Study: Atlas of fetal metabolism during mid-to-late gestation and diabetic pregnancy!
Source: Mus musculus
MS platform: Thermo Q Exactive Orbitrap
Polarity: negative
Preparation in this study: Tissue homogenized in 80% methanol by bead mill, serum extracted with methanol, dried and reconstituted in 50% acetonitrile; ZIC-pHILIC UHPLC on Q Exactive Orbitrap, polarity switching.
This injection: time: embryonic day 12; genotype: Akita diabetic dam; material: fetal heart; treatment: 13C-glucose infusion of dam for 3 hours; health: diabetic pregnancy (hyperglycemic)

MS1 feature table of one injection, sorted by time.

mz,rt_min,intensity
138.9307,13.92,1.7e4
340.8449,13.92,1.4e4
294.8481,13.92,1.3e4
449.9777,13.92,1.0e4
471.8965,13.92,9.3e3
276.8375,13.92,8.4e3
118.9406,13.98,1.0e5
471.9597,13.98,3.0e4
280.8593,13.98,2.8e4
300.8523,13.98,2.8e4
358.8491,13.98,2.5e4
146.9193,13.98,1.9e4
240.8948,13.98,1.7e4
378.8416,13.98,1.5e4
316.8298,13.98,1.5e4
278.8704,13.98,1.3e4
402.8127,13.98,1.3e4
320.8517,13.98,1.2e4
94.9915,14.04,1.8e5
184.9367,14.16,2.2e4
234.1569,14.16,7.5e3
252.9980,14.21,2.5e4
137.9389,14.27,2.9e4
358.8366,14.27,2.6e4
196.9020,14.27,1.1e4
424.7947,14.27,9.8e3
94.9914,14.33,2.0e5
340.8384,14.33,2.0e5
158.9238,14.33,1.8e5
362.8206,14.33,6.1e4
178.9138,14.33,3.0e4
384.8023,14.33,2.7e4
380.8183,14.33,2.3e4
551.9262,14.33,2.2e4
438.8151,14.33,1.9e4
320.8609,14.33,1.8e4
186.9028,14.33,1.8e4
356.8031,14.33,1.6e4
529.9432,14.33,1.4e4
460.7975,14.33,1.2e4
212.8942,14.33,1.1e4
229.8881,14.33,1.0e4
179.9085,14.33,9.7e3
184.9949,14.33,8.4e3
360.8252,14.38,1.4e4
573.9079,14.38,1.2e4
402.7999,14.38,1.2e4
197.8937,14.38,1.2e4
356.8128,14.38,1.0e4
418.7779,14.38,9.5e3
75.9930,14.38,8.4e3
264.4683,14.38,7.4e3
235.9523,14.38,7.0e3
182.9450,14.44,2.4e4
378.7844,14.44,1.2e4
168.0569,14.44,9.4e3
184.9427,14.44,8.1e3
185.0266,14.50,1.7e4
242.9772,14.56,1.5e4
290.0160,14.62,1.6e4
194.9387,14.62,9.4e3
330.0381,14.62,8.4e3
221.1170,14.62,8.0e3
182.9806,14.73,2.1e4
183.0284,14.79,5.2e4
198.9073,14.79,1.9e4
165.9418,14.79,1.8e4
420.7918,14.79,1.1e4
164.9379,14.79,7.0e3
398.8226,14.84,1.1e5
182.8974,14.84,5.1e4
209.8917,14.84,2.7e4
420.8047,14.84,2.4e4
266.0095,14.84,1.1e4
312.9127,14.84,1.1e4
121.0134,14.84,8.2e3
218.8971,14.84,7.1e3
182.9957,14.90,2.6e4
442.7862,14.90,1.5e4
438.8020,14.90,9.7e3
123.9005,14.90,9.7e3
350.0188,14.90,9.0e3
237.8701,14.90,7.2e3
182.9348,14.96,7.9e4
123.9449,14.96,3.2e4
184.9314,14.96,2.5e4
166.0290,14.96,1.3e4
169.0857,14.96,1.1e4
251.0389,15.02,9.0e3
184.9256,15.02,7.4e3
258.8906,15.07,1.9e4
178.0707,15.07,8.0e3
258.0035,15.13,3.1e4
224.9466,15.13,9.7e3
258.9985,15.13,8.8e3
346.8433,15.13,7.5e3
141.9648,15.19,1.5e4
330.0078,15.19,8.9e3
184.9866,15.25,2.5e4
142.9616,15.25,1.5e4
